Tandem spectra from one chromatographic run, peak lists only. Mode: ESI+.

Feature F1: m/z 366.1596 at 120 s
mz        RA
170.039   100
227.059   100
310.143   100
125.091   84
269.094   84
284.079   78
114.052   76
277.122   76
338.183   76
158.981   73
215.084   70
130.047   65
257.133   65
291.014   65
305.853   65
349.128   65
343.874   62
275.105   59
324.038   59
143.045   57
244.097   54
319.120   54
332.108   54
210.091   51
314.034   51
343.167   51
217.133   43
227.124   43

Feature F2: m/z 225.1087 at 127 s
mz        RA
225.109   100
209.041   10
202.120   8
217.138   8
178.048   8
197.018   8
131.031   8
105.028   7
189.118   7
109.095   6
131.080   6
162.100   6
179.150   6
206.003   6
156.064   5
136.079   5

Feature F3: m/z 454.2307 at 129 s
mz        RA
213.122   100
242.111   27
322.138   23
279.162   20
214.126   18
223.067   18
116.069   18
114.049   16
430.084   11
394.825   11
194.132   11
319.105   11
389.117   11
324.180   10
392.676   9
448.065   9
224.083   9
320.067   9
390.207   9
412.113   9
205.099   8
213.095   8
348.136   8
332.096   8
183.037   8
186.058   8
209.101   8
281.103   8

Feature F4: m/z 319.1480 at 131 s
mz        RA
319.150   100
302.128   70
277.129   69
141.064   40
136.069   36
173.122   29
225.155   29
150.060   24
317.142   24
122.017   22
305.116   22
214.109   21
248.126   21
180.139   20
127.048   20
164.075   20
182.060   19
240.140   19
269.159   19
290.186   18
306.175   18
189.082   18
195.103   18
203.135   18
204.110   18
274.198   18
284.109   18
288.169   18

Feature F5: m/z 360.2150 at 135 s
mz        RA
325.071   100
283.062   83
137.016   36
265.046   36
233.047   32
163.037   28
215.136   28
325.111   28
301.073   27
243.131   25
343.088   19
341.212   18
147.039   16
87.043    15
167.077   15
201.121   15
222.082   14
163.076   13
181.046   13
191.028   13
168.102   12
284.073   12
345.120   12
188.031   12
220.065   11
273.094   11
332.663   11
132.097   11

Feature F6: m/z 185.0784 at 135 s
mz        RA
185.080   100
153.051   28
154.060   17
144.982   8
161.963   8
170.065   8
129.991   7
145.010   7
181.009   7
145.922   7
157.079   7
181.949   7
169.966   6
90.939    5
137.057   4
169.120   4

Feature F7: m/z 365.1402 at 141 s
mz        RA
365.135   100
363.158   18
347.773   6
330.062   5
350.685   5
182.055   5
329.197   5
346.168   5
163.033   5
203.033   4
205.055   4
208.099   4
317.048   4
343.397   4
160.020   4
326.177   4
333.036   4
343.105   4
162.086   4
174.111   4
276.020   4
250.071   4
332.177   4
121.024   4
185.083   4
215.002   4
282.091   4
307.113   4

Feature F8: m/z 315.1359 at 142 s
mz        RA
149.057   100
150.062   19
313.120   9
313.144   7
105.030   6
278.101   6
313.183   5
238.057   5
286.154   5
150.037   4
152.072   4
173.081   4
256.106   4

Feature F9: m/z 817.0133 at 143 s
mz        RA
419.004   100
421.001   97
422.998   18
422.006   13
416.995   11
420.004   9
417.993   7
418.496   5

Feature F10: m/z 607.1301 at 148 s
mz        RA
337.106   100
338.114   24
605.228   12
187.076   11
564.164   10
365.140   9
515.182   9
604.291   9
114.062   9
604.194   9
403.221   9
467.716   8
295.156   8
540.203   8
508.480   7
337.055   7
440.192   7
492.539   7
507.716   7
311.108   7
360.135   7
555.545   7
484.049   6
549.831   6
130.060   6
291.123   6
487.121   6
165.075   6

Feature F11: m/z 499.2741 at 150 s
mz        RA
499.271   100
497.257   30
89.053    28
177.110   26
305.157   22
155.070   17
133.083   16
111.042   15
404.483   15
497.191   14
496.181   13
203.100   13
474.133   12
421.176   12
388.990   11
340.182   11
367.199   11
483.804   11
388.253   10
221.097   10
303.065   10
484.148   10
384.181   10
394.229   10
400.843   10
431.158   10
461.136   10
462.130   10

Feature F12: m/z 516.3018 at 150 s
mz        RA
499.273   100
133.084   42
516.297   41
500.284   24
177.112   20
277.107   15
337.089   14
514.240   13
89.052    13
305.165   12
502.236   12
155.068   12
215.141   12
136.075   10
514.351   10
213.120   10
301.139   10
199.089   10
131.069   9
412.232   9
220.110   9
468.122   9
268.103   9
295.166   9
498.304   9
499.163   9
514.213   9
117.085   8

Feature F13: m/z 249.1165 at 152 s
mz        RA
249.115   100
120.081   12
190.063   11
216.038   11
167.092   11
201.110   11
220.132   10
165.090   9
201.037   9
231.057   9
124.072   8
165.068   8
173.091   7
222.056   6

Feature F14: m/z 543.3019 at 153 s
mz        RA
543.301   100
133.081   45
541.189   31
155.068   26
305.163   20
177.111   19
89.052    17
541.278   17
199.097   16
455.242   13
173.076   12
131.076   12
99.038    12
221.138   11
261.127   9
499.287   9
319.132   8
523.256   8
339.134   8
337.107   8
339.108   7
422.891   7
130.068   7
287.149   7
405.102   7
185.038   7
307.113   7
271.131   6

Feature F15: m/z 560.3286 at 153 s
mz        RA
543.304   100
560.327   47
544.304   24
337.104   19
177.108   18
558.204   11
155.069   10
499.269   10
305.159   9
199.094   9
133.080   9
349.191   8
387.150   8
543.562   8
557.249   8
331.177   7
249.073   7
173.080   7
227.178   7
134.085   7
261.136   6
310.153   6
545.248   6
424.136   6
393.227   6
523.170   6
414.132   6
523.198   6

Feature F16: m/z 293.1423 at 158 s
mz        RA
293.144   100
280.128   9
139.050   8
271.143   8
133.085   7
171.101   7
191.144   7
274.108   7
198.128   6
144.072   6
266.712   6
152.061   6
167.021   6
223.050   6
254.089   6
285.101   6
259.049   5
119.042   5
227.107   5
232.072   5
279.072   5
287.189   5
291.123   5
291.087   5
245.893   4
168.137   4
180.075   4
233.070   4

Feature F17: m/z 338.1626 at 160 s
mz        RA
338.162   100
177.099   12
132.098   8
208.098   7
137.058   6
230.114   6
235.104   6
214.108   5
272.076   5
229.083   5
237.063   5
117.051   5
116.066   5
294.114   5
308.079   5
336.180   5
336.129   5
202.122   5
196.134   5
205.101   4
290.173   4
178.040   4
225.103   4
319.100   4
321.240   4
156.072   4
170.075   4
180.091   4

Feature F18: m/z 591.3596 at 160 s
mz        RA
591.365   100
177.110   74
133.082   71
89.055    47
221.136   17
175.091   10
219.119   10
503.323   10
134.089   10
578.906   9
309.186   9
87.039    9
131.069   9
573.351   8
89.025    8
372.237   8
187.140   8
353.218   7
589.322   7
184.037   7
382.097   7
588.293   7
455.164   7
265.180   6
346.155   6
397.021   6
582.635   6
119.033   6

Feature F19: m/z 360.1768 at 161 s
mz        RA
360.175   100
163.071   3
89.055    2
233.086   2
208.057   2
331.167   2
107.039   1
358.126   1
329.884   1
137.049   1
357.161   1
227.069   1
246.116   1
236.018   1
342.134   1
90.056    1
216.099   1
209.130   1
266.056   1
120.070   1
163.031   1
328.997   1
358.243   1
177.108   1
347.001   1
134.094   1
168.095   1
195.141   1

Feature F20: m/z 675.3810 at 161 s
mz        RA
675.385   100
133.082   64
177.110   24
365.143   20
89.053    18
673.349   17
305.165   16
111.037   15
243.124   14
331.177   13
337.101   13
181.042   13
468.172   13
178.114   12
378.188   12
155.066   11
539.269   10
673.295   10
173.077   10
137.055   10
265.162   10
482.277   10
525.285   10
513.234   9
283.146   9
437.237   9
579.649   9
624.782   9

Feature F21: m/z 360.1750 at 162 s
mz        RA
360.175   100
227.173   4
358.265   4
89.055    3
264.076   3
358.667   3
126.063   3
352.697   3
255.051   3
149.094   3
229.106   3
325.185   3
341.224   3
180.065   2
300.958   2
358.229   2
250.106   2
289.098   2
87.041    2
259.019   2
263.104   2
329.183   2
358.144   2
166.078   2
199.174   2
117.084   2
141.080   2
197.102   2

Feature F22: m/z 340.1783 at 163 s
mz        RA
340.177   100
338.106   23
105.030   5
338.164   4
133.081   4
205.084   3
163.072   3
131.065   3
211.082   2
322.159   2
120.076   2
125.055   2
137.102   2
188.076   2
252.051   2
283.120   2
338.673   2
151.049   2
219.055   2
284.148   2
109.110   2
183.066   2
208.059   2
310.066   2
329.691   2
203.080   2
209.115   2
219.018   2

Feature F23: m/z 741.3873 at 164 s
mz        RA
741.386   100
738.440   1
737.444   1
337.096   1
721.414   1
739.444   1

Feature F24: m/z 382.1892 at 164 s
mz        RA
382.189   100
379.683   4
89.053    3
380.185   2
133.082   1
173.077   1
371.201   1
155.065   1
180.083   1
380.150   1
376.208   1
211.085   1
319.125   1
369.814   1
143.113   1
164.022   1
206.092   1
112.110   1
358.177   1
221.077   1
379.161   1
305.160   1
234.073   1
303.194   1
312.794   1
183.085   1
337.046   1
340.230   1

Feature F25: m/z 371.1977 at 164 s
mz        RA
191.142   100
133.097   95
89.051    92
137.091   89
208.098   63
166.088   51
144.074   48
331.168   44
252.125   39
87.041    37
347.169   35
192.141   32
186.088   30
305.160   29
209.157   28
307.142   27
369.186   25
210.146   20
349.173   20
318.661   19
364.725   19
83.042    19
156.042   19
263.093   19
294.179   19
145.045   18
267.075   18
217.085   18

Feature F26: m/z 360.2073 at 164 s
mz        RA
133.082   100
89.054    94
177.105   37
166.089   34
188.101   31
175.100   28
173.075   27
144.074   24
351.198   22
219.119   22
122.059   20
197.107   19
218.098   17
111.039   14
133.062   14
263.148   13
285.149   13
200.103   12
315.193   12
341.108   12
253.140   12
305.165   12
211.030   11
286.063   11
84.077    10
99.046    10
180.049   10
282.063   10

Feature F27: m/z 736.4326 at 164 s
mz        RA
736.434   100
133.081   50
719.400   50
177.109   41
720.411   32
734.247   24
89.054    22
733.367   20
199.097   18
460.154   14
733.309   14
619.141   13
221.140   12
733.206   12
287.148   11
380.125   11
523.273   11
734.353   11
297.097   10
419.243   10
362.107   10
617.403   9
665.687   9
675.381   9
291.062   9
337.111   9
721.366   9
125.060   8

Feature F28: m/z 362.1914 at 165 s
mz        RA
362.191   100
360.181   3
360.679   3
89.053    3
133.082   2
177.118   2
87.040    2
359.684   2
346.131   2
164.077   1
163.078   1
144.068   1
210.116   1
99.022    1
279.110   1
293.037   1
337.670   1
75.039    1
197.107   1
310.082   1
341.197   1
177.079   1
214.108   1
247.058   1
292.194   1
294.149   1
129.060   1
329.125   1

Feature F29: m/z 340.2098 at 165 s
mz        RA
89.054    100
338.109   94
133.081   85
177.109   29
102.063   26
221.132   24
155.094   19
80.047    16
163.078   16
146.091   16
338.161   13
205.050   13
322.150   13
295.161   10
245.083   9
197.127   9
260.065   9
165.014   8
186.094   8
196.100   8
315.077   8
148.987   8
212.077   8
263.049   7
292.085   7
107.065   7
165.035   7
168.106   7

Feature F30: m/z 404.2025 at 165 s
mz        RA
404.202   100
401.698   5
402.198   2
89.054    2
393.207   2
230.116   1
133.084   1
129.051   1
394.216   1
208.103   1
393.714   1
402.349   1
318.170   1
402.700   1
116.068   1
134.085   1
375.159   1
391.192   1
87.038    1
99.040    1
252.123   1
347.173   1

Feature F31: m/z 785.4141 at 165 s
mz        RA
785.414   100
781.455   2
133.083   2
782.458   1
764.420   1
783.457   1
743.295   1
782.331   1
713.454   1
156.099   1
517.329   1
485.128   1
449.140   1
497.148   1
783.282   1
306.173   1
628.193   1

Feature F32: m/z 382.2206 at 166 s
mz        RA
133.082   100
89.054    88
166.088   28
177.110   23
125.058   20
122.066   18
379.679   16
327.202   16
285.164   15
87.038    14
189.105   14
134.082   12
175.088   11
241.133   11
111.041   10
151.094   10
325.167   9
368.211   9
331.184   8
226.995   8
219.122   8
242.132   8
251.107   8
192.059   8
245.125   8
274.086   7
371.170   7
144.074   7

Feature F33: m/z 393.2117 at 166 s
mz        RA
89.054    100
186.055   75
133.083   73
99.042    40
230.112   37
252.123   34
177.109   29
331.175   27
261.131   27
391.195   25
271.120   23
188.074   20
370.163   20
180.101   18
287.145   18
303.139   18
357.102   16
371.192   16
134.085   15
347.174   15
274.133   15
188.056   14
258.061   14
87.041    14
111.039   14
185.036   14
348.185   14
349.187   14

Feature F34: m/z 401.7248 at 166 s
mz        RA
393.209   100
274.142   39
230.112   38
133.084   28
335.143   27
261.132   19
391.188   17
379.185   16
379.679   16
134.083   15
400.190   14
166.087   13
89.054    13
278.096   12
223.097   12
271.122   12
304.135   12
347.166   12
122.058   11
380.181   11
262.148   11
318.162   11
393.718   11
157.073   10
99.039    10
133.069   10
186.067   10
212.121   10

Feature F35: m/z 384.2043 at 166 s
mz        RA
384.204   100
382.193   11
89.054    7
133.082   4
382.694   4
144.074   3
177.111   2
166.090   2
188.103   1
381.701   1
87.037    1
134.086   1
111.040   1
219.117   1
351.202   1
175.094   1
107.065   1
373.223   1
210.110   1
309.098   1
173.079   1
382.063   1
122.060   1
349.207   1
352.116   1
85.025    1
197.106   1
335.119   1

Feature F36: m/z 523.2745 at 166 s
mz        RA
523.273   100
520.267   17
520.764   12
512.281   6
89.054    6
133.082   6
521.276   4
512.775   3
230.112   2
177.108   2
459.275   1
295.167   1
367.157   1
349.185   1
389.169   1
521.197   1
419.227   1
371.228   1
400.151   1
350.172   1
217.102   1
382.727   1
401.199   1
131.054   1
173.078   1
195.117   1
211.166   1
263.140   1

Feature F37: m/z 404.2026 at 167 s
mz        RA
404.203   100
89.055    22
133.081   15
401.695   7
241.138   5
263.148   5
122.062   5
188.101   5
177.107   4
402.193   4
173.080   4
373.217   4
401.176   4
164.076   3
349.187   3
288.123   3
402.122   3
232.130   3
252.123   3
221.139   3
149.079   3
349.086   3
111.037   3
187.074   2
80.049    2
100.049   2
208.098   2
135.091   2

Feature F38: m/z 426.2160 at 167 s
mz        RA
426.215   100
423.708   7
415.226   4
424.202   3
89.054    2
415.726   2
252.125   2
180.098   1
303.154   1
274.141   1
133.081   1
304.175   1
99.041    1
340.177   1
230.113   1
177.104   1
296.151   1
393.727   1
219.111   1
164.074   1
391.185   1
416.232   1
208.095   1
424.705   1
209.101   1
423.196   1

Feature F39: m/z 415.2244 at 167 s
mz        RA
89.054    100
133.082   81
230.112   46
274.138   42
415.219   32
393.205   30
392.192   28
331.171   28
252.128   25
177.112   23
87.038    21
375.207   20
131.064   19
155.068   18
392.692   18
349.186   16
186.087   16
391.193   16
303.144   15
347.168   15
195.084   13
129.050   12
257.095   12
293.152   12
173.071   11
221.135   11
396.108   11
116.063   11

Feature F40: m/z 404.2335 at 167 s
mz        RA
89.053    100
133.082   76
155.068   35
177.110   32
144.075   31
219.120   28
166.085   24
122.060   23
241.135   21
285.157   16
87.036    15
129.052   15
111.037   15
155.093   14
100.047   13
401.693   13
199.100   12
402.156   12
99.038    10
195.121   10
199.123   10
307.176   9
90.057    9
124.076   9
145.080   9
241.108   9
342.122   9
221.133   8

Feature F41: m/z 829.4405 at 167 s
mz        RA
829.440   100
826.492   2
808.460   2
825.460   1
816.877   1
442.188   1
488.225   1
320.051   1
266.171   1
534.144   1
827.481   1
494.289   1
501.200   1
826.383   1
735.724   1
620.344   1
641.567   1
87.046    1
410.196   1
441.250   1
460.288   1
507.122   1
529.215   1
343.162   1
738.164   1
325.108   1
440.122   1
331.169   1

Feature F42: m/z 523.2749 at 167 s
mz        RA
523.273   100
133.083   22
89.055    16
520.263   16
520.764   10
177.108   9
521.276   7
195.120   5
155.072   4
137.058   4
512.282   4
283.174   3
219.128   3
393.215   3
239.147   3
287.148   3
201.111   3
243.116   3
413.760   3
327.212   2
369.017   2
404.233   2
512.786   2
327.173   2
244.127   2
394.208   2
200.095   2
261.132   2

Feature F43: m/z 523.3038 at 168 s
mz        RA
133.082   100
89.054    68
520.259   33
177.108   31
287.151   25
520.766   24
175.090   21
283.174   17
521.274   17
337.105   16
331.177   12
199.096   12
113.054   11
512.279   11
239.148   10
419.229   10
327.203   10
401.208   10
360.200   9
87.039    9
243.123   9
305.154   9
415.253   8
455.245   7
350.194   7
139.071   7
151.090   7
264.183   7

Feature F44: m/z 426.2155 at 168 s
mz        RA
426.215   100
423.707   8
133.083   5
424.233   3
89.057    3
415.224   3
395.219   2
210.114   2
153.050   2
155.068   2
144.071   2
330.174   2
423.196   2
239.125   2
263.143   2
265.137   2
410.215   2
175.086   1
195.094   1
252.121   1
185.104   1
261.103   1
406.182   1
84.954    1
152.000   1
219.074   1
285.157   1
331.172   1

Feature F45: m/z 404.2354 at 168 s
mz        RA
89.053    100
166.087   84
133.081   58
395.225   43
144.075   36
210.110   27
188.104   26
395.733   24
87.039    23
197.107   22
219.122   21
163.073   18
279.121   18
254.141   17
173.078   16
287.155   16
291.170   16
373.242   16
307.128   15
402.184   15
391.368   14
134.089   13
177.114   12
263.111   12
99.037    12
196.083   12
292.036   12
329.136   12

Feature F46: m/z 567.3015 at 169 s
mz        RA
567.299   100
564.288   16
564.793   12
556.308   11
133.081   7
556.809   7
565.289   5
89.055    4
177.111   2
565.791   2
243.119   2
217.105   2
305.154   2
393.209   2
437.236   1
283.171   1
557.312   1
195.120   1
199.091   1
349.187   1
415.250   1
239.147   1
557.811   1
221.137   1
331.172   1
173.077   1
287.151   1
459.751   1

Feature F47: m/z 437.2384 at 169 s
mz        RA
89.055    100
437.238   53
177.107   40
274.141   30
435.213   28
133.083   25
414.199   24
331.178   23
426.245   19
349.179   18
263.143   17
252.128   16
186.085   16
166.087   14
391.199   14
230.113   14
165.080   12
246.126   12
210.120   12
208.102   12
305.159   11
285.169   11
435.249   11
419.220   10
91.062    10
296.150   9
87.038    9
415.726   9

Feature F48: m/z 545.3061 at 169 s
mz        RA
133.084   100
89.053    76
542.272   51
177.111   43
239.146   37
199.094   29
542.790   29
287.147   23
131.065   22
243.124   22
195.118   18
337.103   16
534.291   16
175.092   13
91.042    11
151.092   11
294.170   11
534.796   11
393.213   10
331.170   10
178.115   10
543.223   10
327.141   10
221.137   10
338.192   10
363.200   9
283.175   9
512.285   9

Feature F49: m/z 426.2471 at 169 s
mz        RA
133.082   100
89.054    79
144.076   76
180.099   57
166.087   39
177.109   39
175.090   35
155.097   31
219.122   25
424.183   25
305.184   23
81.028    23
241.134   19
417.242   18
423.709   18
155.070   17
173.082   16
285.118   16
303.149   15
188.108   14
111.035   14
288.046   14
100.044   13
261.135   13
80.047    13
259.122   13
371.212   13
99.037    13

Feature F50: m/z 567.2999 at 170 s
mz        RA
567.299   100
564.290   16
564.795   9
133.083   8
556.306   7
556.809   7
565.294   5
89.052    5
177.110   3
287.149   2
557.309   2
565.795   1
437.238   1
199.096   1
239.145   1
393.204   1
459.749   1
349.189   1
331.174   1
371.224   1
134.084   1
415.236   1
243.118   1
305.158   1
481.267   1
437.742   1
375.200   1
155.065   1

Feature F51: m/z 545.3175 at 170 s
mz        RA
133.083   100
89.053    87
199.092   41
195.119   41
287.146   38
542.278   35
239.149   29
283.172   26
175.094   24
534.797   24
337.101   23
177.102   23
371.231   23
542.783   21
243.121   20
327.202   18
415.253   17
534.293   17
543.288   16
240.152   13
328.206   13
178.123   13
228.126   12
294.176   11
501.296   11
87.035    10
111.038   10
359.193   10

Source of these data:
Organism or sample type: Homo sapiens
Instrument: maXis
Clinical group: healthy
Material: feces
Study: DrugMetabolism
Tags: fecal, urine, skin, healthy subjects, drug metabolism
